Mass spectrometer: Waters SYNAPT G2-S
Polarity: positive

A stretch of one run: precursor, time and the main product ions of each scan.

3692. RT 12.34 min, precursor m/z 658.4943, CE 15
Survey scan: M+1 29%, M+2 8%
intense, >40% | 227.198
moderate, 10-40% | 228.198, 658.493
faint, <10% | 133.081, 229.202, 279.184, 304.120, 337.011, 391.274, 393.964, 493.439, 625.552, 628.465, 641.463

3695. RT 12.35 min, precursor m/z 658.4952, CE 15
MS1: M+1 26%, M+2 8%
intense, >40% | 227.197
moderate, 10-40% | 228.200, 658.495
faint, <10% | 80.097, 101.055, 104.089, 208.889, 229.207, 489.653, 543.874, 607.572, 609.701, 641.467, 651.332

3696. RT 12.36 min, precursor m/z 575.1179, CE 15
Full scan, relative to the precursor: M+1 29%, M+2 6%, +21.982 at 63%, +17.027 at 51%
intense, >40% | 575.117
faint, <10% | 141.061, 152.053, 229.099, 231.020, 251.044, 276.086, 299.044, 307.049, 325.060, 419.103, 419.114, 443.296, 481.067

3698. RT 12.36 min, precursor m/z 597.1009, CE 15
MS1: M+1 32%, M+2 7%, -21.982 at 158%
intense, >40% | 597.101
faint, <10% | 171.132, 227.193, 227.200, 228.200, 239.105, 276.234, 288.140, 438.109, 440.825, 474.094, 491.327, 524.876, 582.500

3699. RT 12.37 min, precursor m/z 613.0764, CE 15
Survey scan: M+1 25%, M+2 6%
intense, >40% | 227.198, 613.076
moderate, 10-40% | 228.200
faint, <10% | 83.079, 229.203, 352.094, 355.217, 361.771, 425.333, 510.118, 579.382, 597.427, 597.443, 597.454

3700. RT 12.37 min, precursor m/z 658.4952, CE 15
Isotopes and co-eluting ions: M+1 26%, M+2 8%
intense, >40% | 227.197
moderate, 10-40% | 228.198, 658.492
faint, <10% | 89.053, 95.078, 227.838, 229.204, 271.224, 280.206, 392.282, 641.474, 642.476, 643.577, 644.472

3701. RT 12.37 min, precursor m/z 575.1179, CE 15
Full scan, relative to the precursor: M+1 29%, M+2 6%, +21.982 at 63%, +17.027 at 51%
intense, >40% | 575.117
faint, <10% | 141.064, 153.062, 189.007, 231.017, 234.953, 244.043, 245.092, 405.030, 405.038, 481.066, 482.070, 491.085, 499.073

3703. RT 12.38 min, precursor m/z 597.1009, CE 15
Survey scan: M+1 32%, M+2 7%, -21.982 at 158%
intense, >40% | 597.102
moderate, 10-40% | 227.198
faint, <10% | 139.184, 197.870, 228.198, 249.122, 356.257, 411.275, 428.248, 458.341, 461.263, 476.128, 490.999, 537.307

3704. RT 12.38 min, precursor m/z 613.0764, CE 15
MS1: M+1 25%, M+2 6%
intense, >40% | 227.197
moderate, 10-40% | 228.201, 613.075
faint, <10% | 89.052, 227.979, 279.067, 463.867, 464.089, 537.010, 597.427, 597.436, 598.448

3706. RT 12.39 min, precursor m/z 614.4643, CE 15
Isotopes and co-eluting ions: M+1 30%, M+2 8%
intense, >40% | 227.197
moderate, 10-40% | 228.199
faint, <10% | 233.105, 245.297, 282.696, 312.334, 364.110, 397.815, 409.502, 516.139, 575.120, 597.443, 614.458, 614.470

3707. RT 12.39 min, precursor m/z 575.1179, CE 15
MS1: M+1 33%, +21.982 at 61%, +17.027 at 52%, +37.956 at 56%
intense, >40% | 575.117
moderate, 10-40% | 299.047, 419.111
faint, <10% | 167.042, 168.052, 231.019, 307.050, 329.002, 387.020, 405.037, 420.114, 444.820, 456.938, 481.078

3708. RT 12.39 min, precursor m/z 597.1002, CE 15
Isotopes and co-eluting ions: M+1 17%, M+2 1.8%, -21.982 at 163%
intense, >40% | 597.102
moderate, 10-40% | 227.197
faint, <10% | 58.923, 185.077, 228.199, 365.682, 400.088, 401.975, 411.287, 510.044, 558.074, 559.220, 568.311, 582.663

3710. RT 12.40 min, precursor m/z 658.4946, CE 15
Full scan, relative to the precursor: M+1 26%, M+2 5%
intense, >40% | 227.198
moderate, 10-40% | 228.201, 658.497
faint, <10% | 85.071, 144.102, 172.885, 228.205, 232.972, 293.000, 309.132, 362.425, 403.290, 575.123, 641.465

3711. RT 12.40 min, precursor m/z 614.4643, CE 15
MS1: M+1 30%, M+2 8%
intense, >40% | 227.197
moderate, 10-40% | 228.201
faint, <10% | 89.052, 133.080, 149.062, 229.205, 443.084, 506.438, 575.118, 597.438, 598.449

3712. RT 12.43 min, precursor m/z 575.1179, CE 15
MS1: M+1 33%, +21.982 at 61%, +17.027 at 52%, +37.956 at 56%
intense, >40% | 575.119
moderate, 10-40% | 215.026, 259.039, 325.053, 432.363
faint, <10% | 215.079, 227.194, 238.141, 278.109, 285.214, 307.148, 397.307, 469.561, 481.058

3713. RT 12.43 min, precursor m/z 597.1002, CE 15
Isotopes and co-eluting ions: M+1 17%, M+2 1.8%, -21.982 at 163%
intense, >40% | 597.101
moderate, 10-40% | 227.194, 229.208, 294.793, 529.592
faint, <10% | 222.985, 227.200, 311.293, 333.138, 346.706, 355.310, 525.987, 555.372, 558.507

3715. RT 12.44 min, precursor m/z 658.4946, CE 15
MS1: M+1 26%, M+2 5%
intense, >40% | 227.196
moderate, 10-40% | 228.199, 658.497
faint, <10% | 55.046, 89.052, 113.054, 177.106, 190.163, 259.115, 341.211, 391.277, 511.510, 572.402, 644.661

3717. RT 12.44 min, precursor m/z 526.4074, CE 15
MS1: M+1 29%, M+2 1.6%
intense, >40% | 227.197
moderate, 10-40% | 228.203
faint, <10% | 146.073, 228.155, 228.197, 264.256, 269.181, 282.972, 297.748, 418.197, 461.183, 462.713, 474.373, 489.400

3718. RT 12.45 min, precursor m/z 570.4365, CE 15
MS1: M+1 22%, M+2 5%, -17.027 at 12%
intense, >40% | 227.198
moderate, 10-40% | 228.201
faint, <10% | 124.094, 175.055, 341.955, 381.893, 385.390, 438.226, 512.782, 532.897, 553.409, 553.425, 554.414, 570.430

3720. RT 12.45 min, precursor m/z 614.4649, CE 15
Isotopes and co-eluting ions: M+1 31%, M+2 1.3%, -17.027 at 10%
intense, >40% | 227.197
moderate, 10-40% | 228.200, 614.470
faint, <10% | 119.055, 175.069, 229.142, 271.229, 427.295, 427.883, 509.379, 519.237, 573.168, 575.125, 598.433

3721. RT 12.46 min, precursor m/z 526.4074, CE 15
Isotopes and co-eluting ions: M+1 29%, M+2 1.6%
intense, >40% | 227.198
moderate, 10-40% | 228.200
faint, <10% | 186.019, 223.003, 260.887, 270.166, 319.011, 328.264, 333.121, 344.753, 454.801, 476.735, 484.217, 509.388

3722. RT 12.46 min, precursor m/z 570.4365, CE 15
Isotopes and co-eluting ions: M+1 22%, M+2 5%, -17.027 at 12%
intense, >40% | 227.198
faint, <10% | 83.079, 123.110, 177.104, 177.998, 228.201, 228.209, 231.020, 284.257, 371.230, 392.669, 395.214, 522.246, 570.434

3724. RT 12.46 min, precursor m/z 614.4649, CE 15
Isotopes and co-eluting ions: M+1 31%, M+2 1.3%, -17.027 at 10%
intense, >40% | 227.198
moderate, 10-40% | 228.201, 594.189
faint, <10% | 70.059, 85.094, 89.052, 95.078, 143.079, 314.088, 515.142, 575.112, 597.440, 598.438, 614.474

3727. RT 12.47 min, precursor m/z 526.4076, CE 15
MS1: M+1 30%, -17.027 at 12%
intense, >40% | 227.197
moderate, 10-40% | 228.199
faint, <10% | 103.048, 171.095, 227.237, 269.139, 269.157, 307.990, 355.140, 370.296, 418.798, 446.216, 506.057, 506.905

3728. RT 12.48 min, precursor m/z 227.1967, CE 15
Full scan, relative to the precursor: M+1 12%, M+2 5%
intense, >40% | 215.081, 227.200
moderate, 10-40% | 93.967, 97.983, 98.946, 115.047, 125.091, 134.089, 137.127, 144.109, 151.035, 193.198, 194.973, 205.960

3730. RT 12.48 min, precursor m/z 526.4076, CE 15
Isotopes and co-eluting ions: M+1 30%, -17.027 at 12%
intense, >40% | 227.198
moderate, 10-40% | 228.200
faint, <10% | 135.023, 154.007, 202.144, 226.954, 290.992, 300.915, 318.791, 320.866, 356.328, 397.116, 425.787, 453.915

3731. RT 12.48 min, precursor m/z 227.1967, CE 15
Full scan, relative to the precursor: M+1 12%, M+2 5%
intense, >40% | 227.196
moderate, 10-40% | 70.058, 86.086, 95.076, 146.098, 172.056

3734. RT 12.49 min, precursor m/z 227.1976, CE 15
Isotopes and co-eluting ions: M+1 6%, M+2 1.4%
intense, >40% | 227.196
moderate, 10-40% | 98.064, 99.964, 119.081, 128.055, 156.117, 165.990, 172.026, 173.079, 188.074, 195.034, 198.003, 203.190, 210.928

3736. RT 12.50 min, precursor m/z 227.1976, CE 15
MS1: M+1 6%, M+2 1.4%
intense, >40% | 89.075, 133.069, 154.093, 160.065, 195.098, 214.061, 227.197
moderate, 10-40% | 105.946, 128.056, 143.079, 147.060, 169.819, 170.099, 173.083

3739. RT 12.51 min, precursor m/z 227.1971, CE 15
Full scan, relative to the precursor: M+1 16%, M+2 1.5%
intense, >40% | 81.062, 144.132, 146.959, 147.081, 156.079, 159.062, 162.950, 169.099, 171.072, 175.078, 200.944, 215.112, 227.198
moderate, 10-40% | 78.901

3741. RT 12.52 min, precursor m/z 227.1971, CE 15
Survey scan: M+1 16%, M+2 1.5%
intense, >40% | 168.067, 175.093, 227.196
moderate, 10-40% | 95.051, 141.034, 145.051, 145.057, 146.091, 155.075, 200.090, 201.084, 202.105, 202.135, 215.081

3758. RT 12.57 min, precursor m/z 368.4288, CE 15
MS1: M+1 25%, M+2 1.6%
intense, >40% | 368.429
faint, <10% | 97.043, 115.047, 123.061, 135.984, 176.149, 188.108, 196.057, 242.152, 248.864, 264.214, 266.996, 285.180, 335.176

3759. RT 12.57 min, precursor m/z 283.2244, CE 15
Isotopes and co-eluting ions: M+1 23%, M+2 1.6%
intense, >40% | 103.049, 115.954, 118.138, 144.073, 156.065, 168.077, 184.030, 213.031, 239.021, 241.066, 242.067, 257.064, 268.093
moderate, 10-40% | 155.070

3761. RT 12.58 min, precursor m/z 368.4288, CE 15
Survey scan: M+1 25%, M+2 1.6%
intense, >40% | 368.429
faint, <10% | 119.042, 161.077, 163.105, 164.073, 172.987, 188.019, 192.142, 205.096, 241.802, 255.013, 297.164, 308.337, 325.158

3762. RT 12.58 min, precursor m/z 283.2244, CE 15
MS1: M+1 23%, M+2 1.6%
intense, >40% | 153.007, 184.026, 239.051, 241.068
moderate, 10-40% | 76.976, 109.094, 153.065, 172.163, 188.115, 193.061, 213.030, 241.059, 242.066, 257.058

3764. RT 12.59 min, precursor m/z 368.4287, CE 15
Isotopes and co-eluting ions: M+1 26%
intense, >40% | 368.428
faint, <10% | 145.096, 177.122, 189.163, 190.994, 207.211, 210.906, 261.228, 263.771, 285.846, 311.846, 315.202, 352.050, 352.082

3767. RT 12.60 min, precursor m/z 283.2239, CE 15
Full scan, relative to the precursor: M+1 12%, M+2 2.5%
intense, >40% | 175.081, 213.032
moderate, 10-40% | 139.044, 153.032, 157.069, 178.000, 185.028, 195.144, 196.970, 202.099, 214.172, 223.045, 226.039, 241.064

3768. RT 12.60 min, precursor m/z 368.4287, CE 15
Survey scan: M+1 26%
intense, >40% | 368.428
faint, <10% | 79.047, 93.064, 120.082, 121.072, 121.093, 147.111, 161.127, 194.000, 208.898, 247.154, 255.249, 268.261, 311.197

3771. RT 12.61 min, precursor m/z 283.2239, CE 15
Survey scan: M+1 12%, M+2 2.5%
intense, >40% | 99.978, 109.068, 154.024, 172.864, 185.128, 227.107, 228.037, 229.029, 241.059, 241.065, 242.165, 250.969, 251.113, 265.066

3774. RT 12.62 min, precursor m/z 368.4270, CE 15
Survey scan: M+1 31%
intense, >40% | 368.429
faint, <10% | 65.968, 107.080, 123.113, 143.862, 147.113, 177.070, 180.875, 190.163, 229.101, 231.037, 249.892, 255.055, 331.228

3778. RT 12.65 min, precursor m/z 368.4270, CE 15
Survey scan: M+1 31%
intense, >40% | 368.429
faint, <10% | 91.047, 107.080, 131.055, 147.109, 152.053, 163.101, 206.064, 258.112, 299.267, 308.891, 310.101, 330.077, 361.063

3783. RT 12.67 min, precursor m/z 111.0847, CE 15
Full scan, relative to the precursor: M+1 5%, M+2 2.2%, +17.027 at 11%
intense, >40% | 84.936, 111.087
moderate, 10-40% | 63.016, 85.981, 91.111, 95.055, 103.070

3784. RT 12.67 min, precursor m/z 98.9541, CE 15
intense, >40% | 52.365, 77.643

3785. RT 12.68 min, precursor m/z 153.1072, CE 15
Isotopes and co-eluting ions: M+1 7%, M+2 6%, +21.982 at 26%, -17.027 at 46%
intense, >40% | 153.108
moderate, 10-40% | 109.052, 112.080, 113.958, 114.095, 115.094, 138.094
faint, <10% | 72.930, 112.888, 120.026, 136.078

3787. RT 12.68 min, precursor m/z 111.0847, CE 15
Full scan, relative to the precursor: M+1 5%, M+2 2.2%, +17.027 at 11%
intense, >40% | 111.084, 111.088
moderate, 10-40% | 70.057, 83.930

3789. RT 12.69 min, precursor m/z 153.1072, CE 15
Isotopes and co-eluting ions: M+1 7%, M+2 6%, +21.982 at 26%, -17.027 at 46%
intense, >40% | 98.063, 109.095, 112.079, 114.094
moderate, 10-40% | 98.115, 141.063, 153.104

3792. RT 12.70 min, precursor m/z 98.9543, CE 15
intense, >40% | 86.444

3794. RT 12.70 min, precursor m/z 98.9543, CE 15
intense, >40% | 81.815, 91.365

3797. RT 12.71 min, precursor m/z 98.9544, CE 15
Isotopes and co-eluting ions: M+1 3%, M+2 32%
intense, >40% | 51.572, 60.027, 73.504, 86.892, 89.608, 94.019

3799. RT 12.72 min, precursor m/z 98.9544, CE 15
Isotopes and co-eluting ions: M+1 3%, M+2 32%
intense, >40% | 53.656

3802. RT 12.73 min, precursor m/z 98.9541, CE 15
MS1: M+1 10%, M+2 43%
intense, >40% | 95.535

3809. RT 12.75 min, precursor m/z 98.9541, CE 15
intense, >40% | 51.902, 62.681
moderate, 10-40% | 69.880, 74.342

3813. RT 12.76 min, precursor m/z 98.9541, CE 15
intense, >40% | 90.685

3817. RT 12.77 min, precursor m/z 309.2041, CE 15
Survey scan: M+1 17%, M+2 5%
intense, >40% | 65.072, 106.038, 126.927, 128.934, 198.183, 226.085, 239.103, 255.057, 262.738, 275.956, 301.232, 303.778, 306.297, 309.204

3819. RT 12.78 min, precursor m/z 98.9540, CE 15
intense, >40% | 90.068

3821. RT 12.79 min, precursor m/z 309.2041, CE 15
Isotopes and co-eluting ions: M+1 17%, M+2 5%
intense, >40% | 111.082, 122.098, 125.989, 146.067, 148.053, 179.078, 189.124, 209.091, 221.183, 229.118, 239.081, 243.139, 278.129, 282.029

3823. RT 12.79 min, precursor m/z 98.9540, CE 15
intense, >40% | 55.988

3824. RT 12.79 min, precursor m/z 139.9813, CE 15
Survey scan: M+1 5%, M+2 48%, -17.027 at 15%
intense, >40% | 98.954

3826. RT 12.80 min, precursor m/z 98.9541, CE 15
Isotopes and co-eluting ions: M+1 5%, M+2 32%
intense, >40% | 63.935, 70.888, 83.082, 88.978, 90.957, 91.081
moderate, 10-40% | 50.994, 51.057, 52.030, 64.073, 84.899, 90.021, 90.063, 92.017

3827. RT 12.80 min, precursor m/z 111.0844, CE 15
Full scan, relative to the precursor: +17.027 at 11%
intense, >40% | 111.085
moderate, 10-40% | 50.907, 69.036, 93.045, 97.055, 102.893

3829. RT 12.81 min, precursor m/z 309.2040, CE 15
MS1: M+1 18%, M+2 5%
intense, >40% | 91.047, 162.096, 172.069, 223.046, 224.163, 226.077, 309.203
moderate, 10-40% | 118.974, 133.095, 169.091, 188.088, 194.064, 211.080, 232.121

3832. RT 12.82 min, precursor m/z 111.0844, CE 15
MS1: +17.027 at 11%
intense, >40% | 111.084
moderate, 10-40% | 85.926, 98.951, 98.956, 99.944, 100.950, 101.941

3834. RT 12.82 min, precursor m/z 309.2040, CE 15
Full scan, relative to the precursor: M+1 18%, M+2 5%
intense, >40% | 123.061, 135.071, 161.129, 169.011, 182.019, 196.070, 199.000, 214.097, 216.087, 227.884, 266.132, 268.992, 274.239, 292.134

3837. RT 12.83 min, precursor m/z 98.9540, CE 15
intense, >40% | 51.936, 56.022, 62.960, 63.948, 70.879, 70.967, 77.047, 77.914, 78.908, 81.007, 83.067, 84.042, 86.046, 87.074

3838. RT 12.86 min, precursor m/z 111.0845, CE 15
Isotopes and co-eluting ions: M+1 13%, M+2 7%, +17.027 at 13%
intense, >40% | 60.049, 84.938, 94.056, 96.063, 111.082

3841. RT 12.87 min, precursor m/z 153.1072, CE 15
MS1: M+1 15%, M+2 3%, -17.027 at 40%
intense, >40% | 98.068, 126.097, 153.108
moderate, 10-40% | 94.058, 98.064, 112.080, 112.088, 113.955, 115.047, 115.974

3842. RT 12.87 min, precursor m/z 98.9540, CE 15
intense, >40% | 58.378, 75.131

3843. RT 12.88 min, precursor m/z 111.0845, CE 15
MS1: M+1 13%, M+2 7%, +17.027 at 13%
intense, >40% | 81.928, 96.061, 111.084

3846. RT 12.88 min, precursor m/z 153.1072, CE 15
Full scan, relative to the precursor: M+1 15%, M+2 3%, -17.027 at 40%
intense, >40% | 72.930, 112.082, 117.052, 127.044
moderate, 10-40% | 138.099, 153.109

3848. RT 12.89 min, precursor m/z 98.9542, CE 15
intense, >40% | 51.923, 74.102, 82.928, 84.888, 89.126, 94.041
moderate, 10-40% | 51.930, 52.967, 62.960, 72.100, 75.879, 84.069, 85.009, 87.975

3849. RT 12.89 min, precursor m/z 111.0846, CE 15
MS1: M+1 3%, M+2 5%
intense, >40% | 52.143, 73.314, 76.717, 81.930
moderate, 10-40% | 85.925, 90.795

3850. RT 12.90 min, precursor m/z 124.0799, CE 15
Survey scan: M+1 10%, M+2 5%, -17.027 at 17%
intense, >40% | 83.052, 109.071, 124.080
moderate, 10-40% | 81.092, 85.070

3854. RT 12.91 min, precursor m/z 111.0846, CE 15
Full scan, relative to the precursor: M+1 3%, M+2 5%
intense, >40% | 95.946, 111.085

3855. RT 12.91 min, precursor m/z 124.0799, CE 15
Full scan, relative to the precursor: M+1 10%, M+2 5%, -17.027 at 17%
intense, >40% | 66.026, 97.066, 124.081

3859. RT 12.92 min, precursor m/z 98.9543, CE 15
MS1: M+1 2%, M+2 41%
intense, >40% | 51.937, 52.988, 54.925, 56.997, 58.971, 69.965, 77.037, 78.075, 82.111, 87.069, 96.133
moderate, 10-40% | 84.002, 95.087

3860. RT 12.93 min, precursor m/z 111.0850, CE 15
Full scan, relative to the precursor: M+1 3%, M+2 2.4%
intense, >40% | 71.052, 95.054
moderate, 10-40% | 70.056, 83.932, 99.942, 100.979, 109.123, 111.084

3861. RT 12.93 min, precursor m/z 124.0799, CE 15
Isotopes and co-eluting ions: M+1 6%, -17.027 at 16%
intense, >40% | 95.051, 109.035, 111.085, 124.081
moderate, 10-40% | 82.039, 91.057

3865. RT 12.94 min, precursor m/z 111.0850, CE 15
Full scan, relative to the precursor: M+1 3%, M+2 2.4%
intense, >40% | 70.059, 94.058, 95.069, 111.084

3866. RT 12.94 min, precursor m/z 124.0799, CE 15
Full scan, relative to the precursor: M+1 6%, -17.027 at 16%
intense, >40% | 124.079
moderate, 10-40% | 107.052, 108.072

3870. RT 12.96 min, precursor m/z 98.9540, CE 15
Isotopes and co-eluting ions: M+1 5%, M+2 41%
intense, >40% | 59.036, 61.976, 69.890, 75.013, 81.112, 92.997
moderate, 10-40% | 54.908, 55.903, 55.997, 59.076, 62.083, 74.954, 78.979, 83.967

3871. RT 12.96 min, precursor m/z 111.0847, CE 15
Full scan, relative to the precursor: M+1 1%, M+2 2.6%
intense, >40% | 79.895, 94.058, 95.947, 98.952, 100.948, 106.130, 109.121

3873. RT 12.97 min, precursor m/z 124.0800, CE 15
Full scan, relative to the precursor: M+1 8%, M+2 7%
intense, >40% | 84.075, 85.141

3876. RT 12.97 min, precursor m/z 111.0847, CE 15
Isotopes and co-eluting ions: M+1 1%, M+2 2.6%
intense, >40% | 97.058, 99.167, 111.085

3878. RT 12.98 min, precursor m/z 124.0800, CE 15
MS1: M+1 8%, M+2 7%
intense, >40% | 92.256, 95.244, 107.052, 124.082

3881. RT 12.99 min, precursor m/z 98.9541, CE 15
intense, >40% | 53.980, 59.916, 65.955, 70.079, 81.077, 84.914, 94.031
moderate, 10-40% | 50.950, 66.984, 80.969, 89.965, 91.005, 95.856, 96.999

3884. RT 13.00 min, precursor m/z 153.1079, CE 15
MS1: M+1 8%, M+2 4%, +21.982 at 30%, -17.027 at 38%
intense, >40% | 72.931, 109.049, 113.957, 114.092, 128.058, 130.056, 139.027

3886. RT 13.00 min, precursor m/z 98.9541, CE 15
intense, >40% | 69.032, 77.039

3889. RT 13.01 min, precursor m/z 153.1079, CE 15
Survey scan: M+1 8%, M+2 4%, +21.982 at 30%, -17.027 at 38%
intense, >40% | 72.930, 96.047, 96.057, 111.073
moderate, 10-40% | 67.046, 85.029, 112.076, 150.041

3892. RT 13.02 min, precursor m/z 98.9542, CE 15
intense, >40% | 69.075, 76.942, 77.104, 87.995, 97.108
moderate, 10-40% | 53.936, 58.071, 60.956, 64.029, 75.098, 77.913, 80.976, 85.940, 92.868

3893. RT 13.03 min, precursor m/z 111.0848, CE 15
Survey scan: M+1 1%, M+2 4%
intense, >40% | 70.057, 93.035, 94.021, 96.059
moderate, 10-40% | 98.955

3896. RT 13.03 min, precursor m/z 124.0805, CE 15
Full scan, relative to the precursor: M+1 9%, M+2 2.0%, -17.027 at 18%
intense, >40% | 95.054, 124.083
moderate, 10-40% | 85.230, 111.294
